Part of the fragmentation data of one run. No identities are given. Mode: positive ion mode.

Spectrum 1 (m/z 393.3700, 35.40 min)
peaks = [(375.4477, 100), (376.3849, 68), (307.3480, 30), (337.3448, 16), (151.1402, 8), (281.3183, 7), (309.3828, 7), (109.0847, 6), (137.1732, 4), (123.1089, 4), (280.2678, 4), (149.0856, 4), (193.2107, 3), (251.3054, 3), (239.3003, 3), (267.3015, 3), (150.0435, 3), (336.3765, 3)]

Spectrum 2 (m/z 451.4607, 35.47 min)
peaks = [(394.8688, 100), (432.7343, 84), (378.1912, 78), (329.3789, 70), (141.0407, 66), (381.6899, 53), (137.1284, 52), (406.7070, 49), (376.6866, 42), (353.4124, 38), (379.3626, 35), (423.5159, 32), (410.3700, 29), (231.2675, 29), (151.1433, 28), (369.4546, 27), (217.2281, 26), (337.3628, 24)]

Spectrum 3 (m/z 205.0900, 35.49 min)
peaks = [(149.0987, 100), (135.0454, 96), (163.1640, 51), (121.0434, 25), (145.1875, 10), (147.1899, 10), (164.1004, 10), (148.1570, 9), (81.0897, 6), (159.1811, 5), (141.0598, 4), (95.1166, 4), (108.0095, 3), (165.1240, 3)]

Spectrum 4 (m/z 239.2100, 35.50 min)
peaks = [(222.2683, 100), (196.2092, 47), (167.2110, 41), (139.1859, 37), (138.1529, 34), (197.1638, 8), (203.2526, 6), (193.1689, 5), (223.2624, 3), (167.9932, 3), (169.1516, 3), (152.9846, 2)]

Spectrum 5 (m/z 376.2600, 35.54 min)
peaks = [(302.3448, 100), (359.4051, 99), (320.3744, 63), (319.3976, 56), (123.1502, 41), (151.1987, 40), (263.2931, 39), (334.2444, 32), (206.2051, 28), (208.2563, 27), (138.1253, 24), (292.3298, 24), (152.1467, 22), (291.2095, 20), (180.2045, 18), (194.1187, 18)]

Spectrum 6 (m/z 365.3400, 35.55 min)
peaks = [(365.3453, 100), (109.1014, 24), (123.1170, 23), (95.0857, 16), (347.3314, 15), (111.1170, 11), (137.1325, 10), (97.1014, 10), (322.3110, 10), (155.1066, 9), (307.2998, 9), (151.1486, 8), (113.0599, 7), (323.3340, 6), (121.1012, 6), (125.1325, 6), (151.1116, 5), (165.1638, 5)]

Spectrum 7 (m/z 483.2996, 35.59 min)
peaks = [(427.3783, 100), (465.5337, 20), (464.5699, 13), (423.4152, 8), (466.5069, 5), (438.5092, 3), (425.5169, 3), (437.5375, 2)]

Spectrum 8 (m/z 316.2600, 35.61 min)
peaks = [(272.9971, 100), (292.9662, 99), (272.0571, 87), (308.8407, 62), (301.3558, 59), (251.9990, 57), (297.7398, 54), (307.2981, 54), (256.2705, 44), (220.2498, 43), (279.7790, 39), (257.2784, 38), (253.0909, 36), (204.2390, 35), (242.9013, 32), (210.1409, 30), (170.0150, 29)]

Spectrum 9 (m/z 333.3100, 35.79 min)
peaks = [(151.1292, 100), (165.1570, 95), (275.3008, 80), (137.1577, 66), (245.2840, 65), (233.2823, 59), (273.3364, 55), (316.1798, 52), (95.1267, 52), (125.1682, 43), (259.2680, 41), (97.1166, 29), (276.2323, 29), (153.1500, 27), (147.1544, 17), (292.8060, 14)]

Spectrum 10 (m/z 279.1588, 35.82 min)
peaks = [(205.1064, 100), (149.1044, 19), (167.0808, 3)]

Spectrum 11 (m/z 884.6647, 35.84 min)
peaks = [(227.1952, 100), (227.8162, 13), (867.9052, 7), (359.2735, 6), (271.2418, 5), (866.8373, 2)]

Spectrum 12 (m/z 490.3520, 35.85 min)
peaks = [(473.4934, 100), (472.7383, 41), (455.4977, 18), (378.4428, 17), (329.2582, 12), (151.1923, 8), (474.5420, 3)]

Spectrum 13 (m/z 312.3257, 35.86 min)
peaks = [(270.2965, 100), (151.1831, 41), (152.0604, 28), (230.2394, 25), (250.2258, 24), (303.8889, 22), (180.1931, 20), (266.7720, 16), (262.8954, 16), (181.2242, 16)]

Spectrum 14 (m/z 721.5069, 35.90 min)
peaks = [(184.0733, 100), (185.0766, 11), (609.4329, 10), (497.3096, 8), (551.3307, 6), (184.9957, 5), (309.2778, 4), (342.1841, 4), (181.0851, 3), (95.0854, 3), (109.1012, 3), (142.0252, 2), (138.1279, 2)]

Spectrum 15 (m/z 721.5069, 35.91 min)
peaks = [(703.7196, 100), (663.6598, 70), (702.7498, 61), (184.1051, 60), (609.6801, 44), (661.7933, 38), (704.7032, 32), (623.7082, 27), (608.5855, 26), (559.5225, 20), (647.7324, 20), (606.7100, 17), (664.7198, 17), (662.7673, 16), (676.7751, 15), (686.8243, 15), (497.4662, 15), (597.6100, 14)]

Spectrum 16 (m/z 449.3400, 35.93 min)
peaks = [(393.4629, 100), (165.1846, 36), (327.4077, 35), (163.1735, 32), (137.1345, 30), (323.3973, 26), (205.2120, 25), (221.2715, 25), (365.4454, 24), (178.9607, 24), (387.6742, 22), (362.6747, 22), (235.2731, 20), (433.3917, 20)]

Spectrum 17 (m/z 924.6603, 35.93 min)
peaks = [(227.2006, 100), (283.2634, 18), (171.1380, 17), (111.0442, 3)]

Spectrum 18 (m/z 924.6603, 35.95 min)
peaks = [(227.2598, 100), (283.2918, 29), (907.7948, 15), (906.8801, 4)]

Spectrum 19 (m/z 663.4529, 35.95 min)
peaks = [(439.2039, 100), (495.2662, 57), (383.1411, 33), (551.3313, 12), (327.0783, 5)]

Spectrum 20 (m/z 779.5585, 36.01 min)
peaks = [(761.8038, 100), (719.7214, 56), (664.8468, 46), (761.1169, 37), (721.8125, 37), (743.7288, 29), (720.6793, 28), (762.8010, 26), (638.7929, 24), (705.8940, 24), (663.7144, 20), (747.8047, 19), (681.8625, 19), (655.8418, 17), (723.1082, 16), (621.6763, 16), (596.6198, 16), (685.7236, 16)]

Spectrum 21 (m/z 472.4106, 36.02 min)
peaks = [(455.5014, 100), (416.4398, 66), (248.2225, 54), (415.4993, 31), (230.2199, 20), (437.5356, 17), (204.1993, 16), (413.4179, 15), (387.4395, 14), (421.4675, 11), (367.3767, 11), (346.4285, 9), (463.9693, 9), (249.0587, 9), (391.6715, 8), (456.4023, 8), (354.4235, 7), (448.0484, 6)]

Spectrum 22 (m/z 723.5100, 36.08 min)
peaks = [(184.0731, 100), (603.5322, 86), (625.5122, 84), (146.9819, 44), (517.4597, 29), (313.1644, 26), (280.0921, 24), (253.1389, 23), (591.4943, 21), (133.0857, 21), (324.1973, 20), (499.3180, 20), (155.8202, 19), (176.0762, 19), (213.1321, 19), (258.8973, 18), (167.0676, 16), (276.7431, 16)]

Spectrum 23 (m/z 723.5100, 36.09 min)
peaks = [(705.7614, 100), (625.7224, 43), (663.8326, 38), (629.7499, 35), (706.7557, 34), (665.8495, 30), (611.7099, 21), (599.8685, 19), (704.7576, 17), (664.6989, 16), (610.7231, 14), (666.9921, 12), (603.8491, 11), (649.8607, 11), (638.2729, 10), (691.7797, 10), (591.8872, 10), (517.7213, 10)]

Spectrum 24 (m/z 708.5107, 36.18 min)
peaks = [(551.3283, 100), (495.2652, 56), (607.3909, 38), (184.0732, 33), (439.2035, 12)]

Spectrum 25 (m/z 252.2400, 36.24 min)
peaks = [(113.1077, 100), (235.2893, 34), (139.0815, 27), (155.9940, 15), (148.1231, 10), (236.1747, 5), (221.8218, 5), (118.1592, 4), (164.9668, 3), (206.9749, 3), (82.0983, 2)]

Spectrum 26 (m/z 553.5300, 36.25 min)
peaks = [(441.2088, 100), (440.2069, 52), (497.2704, 43), (140.1430, 29), (323.3434, 21), (296.3306, 21), (384.1455, 14), (268.3014, 13), (268.2737, 11), (147.0680, 10), (388.9366, 10), (228.8372, 10), (210.7868, 10), (526.7585, 10), (272.0182, 9), (288.3173, 9), (310.0404, 9), (366.9856, 9)]

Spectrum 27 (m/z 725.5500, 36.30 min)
peaks = [(629.5215, 100), (631.5278, 28), (517.4006, 13), (124.1108, 6), (212.1260, 6), (703.7209, 5), (542.5089, 5), (585.0709, 5), (537.1988, 5), (630.4979, 5), (120.9674, 5), (530.2499, 5), (123.0267, 4), (227.1616, 4), (316.9836, 4), (479.0976, 4), (443.1817, 4)]

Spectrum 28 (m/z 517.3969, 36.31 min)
peaks = [(431.4894, 100), (487.5419, 44), (461.5188, 24), (364.4285, 24), (499.5891, 10), (363.4274, 8), (362.4427, 8), (390.4770, 6), (432.1010, 6), (430.7774, 5), (444.4966, 3), (388.4322, 3), (360.4012, 2), (488.1587, 2)]

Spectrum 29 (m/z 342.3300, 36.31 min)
peaks = [(270.3156, 100), (298.3106, 58), (296.3312, 50), (324.3262, 36), (268.2998, 30), (312.3261, 10), (272.2942, 4), (314.3398, 4), (280.3004, 3), (97.1011, 3)]

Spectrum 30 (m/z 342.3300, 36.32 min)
peaks = [(325.3063, 100), (286.3469, 47), (300.1214, 35), (306.3063, 22), (258.3038, 18), (198.1945, 14), (227.2427, 13), (327.3571, 10), (313.3190, 10), (216.1265, 9), (262.9048, 8), (267.2459, 7), (109.9393, 6), (153.2016, 6), (132.1691, 6), (279.3001, 6), (301.2722, 6), (139.1271, 6)]

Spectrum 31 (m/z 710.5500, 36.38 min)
peaks = [(629.5224, 100), (553.3349, 43), (609.3965, 37), (552.3307, 24), (608.3945, 11), (497.2687, 11), (517.3962, 10), (496.2656, 8), (551.3196, 4), (184.0730, 3), (665.4562, 3), (632.2806, 3), (399.1872, 3), (495.2636, 3), (306.2712, 3), (123.0140, 3), (91.0107, 3), (590.1003, 2)]

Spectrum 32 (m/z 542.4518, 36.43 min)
peaks = [(456.5210, 100), (499.5338, 45), (486.5052, 22), (524.6257, 18), (512.5990, 14), (469.5228, 11), (525.4930, 8), (430.4493, 8), (387.4713, 6), (441.5116, 5), (527.6656, 4), (455.5342, 4), (479.5573, 4), (528.6835, 4), (526.6571, 3), (485.4286, 3), (507.5280, 2), (482.4989, 2)]

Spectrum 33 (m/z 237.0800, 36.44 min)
peaks = [(195.0360, 100), (116.9681, 53), (237.0832, 14), (134.9786, 8), (152.9892, 2)]

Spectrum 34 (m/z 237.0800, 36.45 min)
peaks = [(195.1183, 100), (195.8471, 13), (140.1482, 4)]

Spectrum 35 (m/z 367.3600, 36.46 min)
peaks = [(123.1660, 100), (157.1771, 40), (95.1279, 40), (283.3381, 37), (165.2133, 37), (121.1463, 36), (149.1927, 33), (350.4027, 33), (241.3036, 31), (153.1625, 25), (167.1633, 18), (81.1039, 17), (235.2328, 15)]

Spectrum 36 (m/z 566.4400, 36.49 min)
peaks = [(548.7012, 100), (549.6357, 89), (547.7131, 28), (510.7978, 27), (521.6375, 25), (506.5968, 24), (503.5687, 23), (531.6599, 20), (508.6147, 18), (509.7417, 16), (534.6660, 13), (511.5622, 13), (481.5450, 9), (507.5715, 9), (530.4371, 8), (491.7392, 7), (492.6749, 6), (461.5644, 6)]

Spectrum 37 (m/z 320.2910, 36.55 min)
peaks = [(302.2997, 100), (164.2157, 44), (301.2845, 24), (123.1327, 22), (303.2144, 18), (263.3036, 15), (165.1982, 10), (181.2230, 9), (235.2072, 7), (222.2614, 7), (185.0794, 7), (278.2246, 6), (311.3736, 6), (191.2341, 6), (95.1083, 6), (139.1293, 6), (183.2376, 5), (137.9749, 4)]

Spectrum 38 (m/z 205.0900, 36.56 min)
peaks = [(149.1760, 100), (163.1691, 69), (94.9382, 19), (182.7835, 8), (105.1149, 7), (114.9085, 6), (190.2295, 6), (70.0167, 4), (188.2312, 4), (119.8415, 4), (116.9050, 3), (93.0414, 3)]

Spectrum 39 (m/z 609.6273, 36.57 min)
peaks = [(355.0692, 100), (285.0098, 34), (497.2769, 28), (299.0627, 23), (221.0842, 23), (441.2097, 22), (149.0442, 22), (239.0948, 21), (496.2691, 17), (281.0512, 15), (415.0366, 11), (400.9833, 11), (553.3384, 11), (440.2043, 10), (312.3264, 10), (418.9961, 9), (479.2284, 6), (140.1451, 6)]

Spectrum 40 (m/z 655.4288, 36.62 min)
peaks = [(597.6664, 100), (637.6631, 82), (599.5464, 37), (636.6899, 36), (595.7592, 24), (543.4913, 21), (638.6792, 20), (598.6022, 18), (570.5234, 15), (523.4596, 13), (623.7026, 13), (581.5651, 13), (469.3714, 11), (610.6740, 11), (619.7010, 10), (580.7142, 10), (567.6790, 10), (539.5606, 9)]

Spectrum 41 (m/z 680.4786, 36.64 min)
peaks = [(624.5792, 100), (662.8368, 20), (623.6360, 14), (620.9312, 9), (663.7626, 9), (622.5590, 6), (568.5428, 6), (619.8761, 5), (661.9427, 5), (625.4823, 3), (635.6763, 3), (595.4601, 3), (645.8263, 2), (567.8130, 2), (617.7253, 2)]

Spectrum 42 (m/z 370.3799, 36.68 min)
peaks = [(335.4119, 100), (329.0710, 44), (123.1029, 17), (195.2332, 13), (167.1853, 9), (327.9317, 8), (272.2088, 7), (124.0827, 6), (355.2370, 6), (161.0151, 5), (295.0957, 4), (82.9160, 3)]

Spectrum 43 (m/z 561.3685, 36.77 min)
peaks = [(543.5645, 100), (475.4608, 94), (542.8145, 15), (544.2660, 7), (476.1997, 7), (419.4303, 4), (504.8275, 2)]

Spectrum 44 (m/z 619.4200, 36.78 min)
peaks = [(601.7131, 100), (559.7329, 53), (561.6361, 38), (563.7167, 23), (601.0197, 18), (506.6899, 15), (574.6293, 14), (545.7877, 12), (573.9246, 12), (557.7719, 12), (575.7014, 12), (587.7843, 10), (434.4966, 9), (507.5450, 9), (487.6585, 8), (503.5843, 8), (560.6603, 8), (497.5203, 6)]

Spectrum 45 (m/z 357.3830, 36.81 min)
peaks = [(299.1768, 100), (341.3953, 76), (314.3847, 53), (339.6844, 52), (300.2323, 18), (149.1577, 18), (323.7518, 17), (294.7305, 14), (135.0713, 14), (242.2221, 14), (273.3348, 13), (328.7328, 13), (109.1107, 10), (183.8168, 10), (191.2230, 10), (205.2417, 10), (315.2389, 9)]

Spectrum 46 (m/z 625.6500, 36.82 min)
peaks = [(313.3890, 100), (565.6492, 16), (607.6474, 11), (569.4592, 9), (551.6757, 5), (567.6525, 4), (608.4811, 3)]

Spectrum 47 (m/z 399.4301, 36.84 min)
peaks = [(299.2257, 100), (381.4515, 68), (255.2735, 19), (343.1575, 16), (199.1223, 15), (382.4158, 13), (357.4338, 12), (273.3100, 11), (325.3924, 10), (231.2321, 7), (217.0536, 5), (341.3613, 4), (300.2041, 4), (315.3874, 4), (149.1860, 3), (229.2703, 3), (283.3354, 3), (301.2669, 3)]

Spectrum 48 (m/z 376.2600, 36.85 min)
peaks = [(376.2602, 100), (293.1852, 1)]

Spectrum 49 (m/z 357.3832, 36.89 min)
peaks = [(300.7228, 100), (313.3758, 97), (157.2026, 50), (245.2740, 49), (189.1167, 44), (104.0853, 40), (186.1702, 30), (314.2621, 30), (231.1926, 25), (185.0508, 25), (303.3391, 22), (325.2602, 21), (290.2575, 20), (249.0773, 15), (183.1942, 15), (299.2008, 14), (138.1270, 13), (95.0894, 12)]

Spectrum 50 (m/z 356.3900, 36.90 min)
peaks = [(301.7144, 100), (268.9956, 78), (104.0949, 77), (325.4043, 57), (312.7824, 39), (228.2292, 35), (266.9469, 34), (157.1085, 34), (311.3881, 33), (111.0204, 32), (320.7821, 32), (122.1435, 32), (205.1812, 30), (219.2251, 29), (288.7421, 26), (222.2491, 24), (87.9075, 22), (100.0606, 21)]

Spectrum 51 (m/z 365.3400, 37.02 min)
peaks = [(365.3387, 100), (123.1168, 34), (109.1012, 30), (137.1323, 27), (113.0597, 26), (151.1480, 21), (347.3302, 20), (95.0856, 19), (155.1066, 16), (111.1168, 14), (97.1012, 14), (137.0959, 14), (165.1636, 12), (169.1220, 12), (127.0752, 11), (141.0908, 10), (319.3378, 10), (151.1116, 10)]

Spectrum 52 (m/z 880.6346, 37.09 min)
peaks = [(227.2004, 100), (283.2632, 13), (171.1379, 12), (111.0441, 2)]

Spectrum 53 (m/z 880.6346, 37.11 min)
peaks = [(863.9353, 100), (863.1752, 40), (793.7190, 15), (821.0582, 13), (862.2573, 10), (681.7070, 10), (795.6757, 10), (443.4763, 8), (844.8651, 8), (821.8467, 7), (487.5741, 7), (531.5084, 7), (846.6893, 7), (543.5587, 7), (768.9341, 6), (806.8870, 6), (469.4954, 5), (871.6528, 5)]

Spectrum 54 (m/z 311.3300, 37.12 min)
peaks = [(213.2728, 100), (225.0530, 54), (231.2287, 53), (238.9800, 40), (292.8702, 39), (199.0401, 34), (216.0352, 33), (172.1862, 32), (220.1730, 23), (87.1074, 15), (266.2181, 14)]

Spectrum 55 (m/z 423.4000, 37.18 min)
peaks = [(140.1350, 100), (367.4003, 31), (406.4520, 16), (408.4850, 5), (108.0911, 5), (363.3604, 4), (137.1415, 3), (255.2239, 3), (123.1558, 3), (98.0583, 2), (99.1364, 2)]

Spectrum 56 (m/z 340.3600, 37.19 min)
peaks = [(322.3816, 100), (99.1316, 6), (298.3728, 6), (297.3365, 4), (325.0655, 3), (149.1980, 3), (156.1758, 2), (177.1898, 2)]

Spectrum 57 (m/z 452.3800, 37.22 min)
peaks = [(435.5031, 100), (140.0846, 35), (186.2191, 28), (396.4546, 25), (169.2201, 16), (317.3453, 15), (420.7206, 14), (395.4334, 12), (123.1312, 11), (141.1532, 9), (281.3491, 9), (424.6510, 7), (419.6804, 7), (170.2137, 6), (421.7145, 5), (423.7231, 5), (422.7020, 5), (153.1988, 5)]

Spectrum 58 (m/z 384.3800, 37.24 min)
peaks = [(299.2366, 100), (324.3970, 100), (365.4345, 55), (310.3719, 54), (175.1870, 47), (355.9297, 26), (353.6792, 23), (297.2889, 18), (351.7485, 16), (368.4332, 14), (357.7216, 11), (141.1720, 11)]

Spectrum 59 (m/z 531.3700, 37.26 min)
peaks = [(513.5257, 100), (457.4628, 10), (475.4770, 8), (514.5734, 5), (486.5648, 3), (474.5397, 3)]

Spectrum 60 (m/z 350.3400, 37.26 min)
peaks = [(333.3876, 100), (112.1235, 57), (205.2484, 32), (291.3115, 26), (252.3068, 25), (109.0868, 24), (334.6595, 21), (151.1884, 20), (211.0819, 19), (269.2457, 15), (253.2397, 13)]

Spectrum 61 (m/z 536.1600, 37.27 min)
peaks = [(299.0619, 100), (415.0366, 58), (281.0513, 50), (149.0449, 42), (359.0284, 16), (167.0555, 15), (344.9762, 14), (503.1076, 10), (223.0631, 9), (221.0842, 9), (341.0182, 7), (239.0949, 6), (140.1434, 5), (109.1013, 4), (123.1173, 3), (133.0863, 3), (324.3607, 2), (297.0830, 2)]

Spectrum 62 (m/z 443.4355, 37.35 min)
peaks = [(425.5020, 100), (408.5020, 67), (375.4634, 38), (385.4418, 27), (407.4783, 14), (427.4407, 12), (149.1129, 11), (326.7011, 7), (191.2009, 6), (359.4040, 6), (412.7657, 6), (369.4487, 6), (235.2789, 5), (231.2116, 5), (305.3756, 5), (371.1222, 5), (312.7671, 5), (434.8168, 4)]

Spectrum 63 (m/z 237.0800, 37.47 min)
peaks = [(195.0359, 100), (116.9681, 53), (237.0831, 14), (134.9786, 8), (152.9890, 2)]

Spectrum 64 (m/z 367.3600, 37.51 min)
peaks = [(111.1362, 100), (149.1548, 88), (181.1058, 77), (163.1694, 57), (153.1781, 53), (125.1499, 50), (167.1811, 49), (198.2494, 45), (307.3764, 43), (127.1157, 30)]

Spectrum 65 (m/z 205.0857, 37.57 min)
peaks = [(149.1450, 100), (163.0856, 47), (177.2082, 26), (109.1042, 25), (119.0212, 9), (104.0805, 5), (149.9278, 5), (157.1473, 3), (199.0621, 3), (197.9930, 3), (162.1809, 3), (183.0920, 2), (80.9722, 2)]

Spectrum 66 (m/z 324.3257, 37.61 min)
peaks = [(279.3360, 100), (267.3051, 53), (114.1153, 23), (280.1231, 21), (202.8357, 20), (249.8577, 19), (243.1314, 19)]

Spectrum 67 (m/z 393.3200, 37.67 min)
peaks = [(309.3115, 100), (365.3784, 77), (375.4592, 24), (376.3618, 22), (337.3488, 10), (310.0558, 6), (281.2830, 6), (307.3660, 5), (365.9857, 4), (253.2881, 3), (277.3374, 2)]

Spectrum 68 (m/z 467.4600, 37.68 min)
peaks = [(411.5000, 100), (450.5366, 82), (435.5124, 47), (422.6524, 32), (410.6947, 27), (437.6567, 19), (395.6574, 19), (439.7304, 18), (381.2364, 17), (426.5044, 15), (239.2049, 13), (381.9332, 13), (412.2915, 11), (169.1584, 11), (327.2375, 10), (197.1517, 10), (149.1738, 9)]

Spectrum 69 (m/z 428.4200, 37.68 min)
peaks = [(300.3260, 100), (326.3419, 60), (328.3581, 51), (217.1226, 36), (218.1258, 36), (410.4278, 30), (372.3784, 25), (354.3721, 19), (296.3307, 19), (343.1320, 16)]

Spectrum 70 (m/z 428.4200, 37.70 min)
peaks = [(372.4031, 100), (411.5000, 83), (319.0954, 66), (341.1399, 46), (218.2747, 25), (354.4135, 24), (343.2611, 22), (344.3281, 16), (288.3022, 15), (409.6946, 14), (302.3200, 14), (269.2349, 14), (287.2709, 11), (371.3601, 9), (298.2574, 9), (202.2286, 9), (204.2594, 8), (272.2375, 7)]

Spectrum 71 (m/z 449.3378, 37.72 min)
peaks = [(393.4459, 100), (123.1471, 59), (392.6704, 47), (433.3953, 34), (181.2261, 25), (151.1956, 24), (407.4818, 20), (193.2410, 19), (221.2423, 18), (307.3453, 17), (109.1140, 15)]

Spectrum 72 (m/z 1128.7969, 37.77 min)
peaks = [(255.2450, 100), (1111.9630, 39), (227.2133, 20), (299.3207, 5), (387.3976, 4), (559.4781, 3), (885.9401, 3), (271.2599, 3), (256.1082, 3), (857.8105, 3), (515.5193, 2), (1110.4873, 2)]

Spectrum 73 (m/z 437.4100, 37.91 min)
peaks = [(138.1281, 100), (419.5056, 53), (153.1626, 21), (392.4120, 13), (381.3701, 8), (121.1026, 7), (420.4561, 5), (377.3477, 5), (379.4255, 3), (395.4524, 3), (409.4790, 2), (311.3868, 2)]

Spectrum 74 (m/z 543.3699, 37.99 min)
peaks = [(487.4928, 100), (525.6464, 62), (498.5589, 40), (524.7169, 28), (483.5667, 14), (485.5641, 13), (526.6187, 12), (486.5320, 9), (497.6600, 9), (337.3592, 8), (508.7335, 5), (499.6830, 5), (527.6423, 4), (480.6683, 4), (475.7287, 4), (506.8172, 4), (482.8246, 3), (496.2436, 3)]

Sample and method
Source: Homo sapiens
Mass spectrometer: LTQ Orbitrap Velos
Preparation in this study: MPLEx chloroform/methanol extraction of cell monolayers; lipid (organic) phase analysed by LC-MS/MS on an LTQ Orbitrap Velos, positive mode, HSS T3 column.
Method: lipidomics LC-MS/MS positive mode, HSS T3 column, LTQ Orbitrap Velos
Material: primary human airway epithelial cells
Time: 12 h
Treatment: icMERS-CoV infection
Project: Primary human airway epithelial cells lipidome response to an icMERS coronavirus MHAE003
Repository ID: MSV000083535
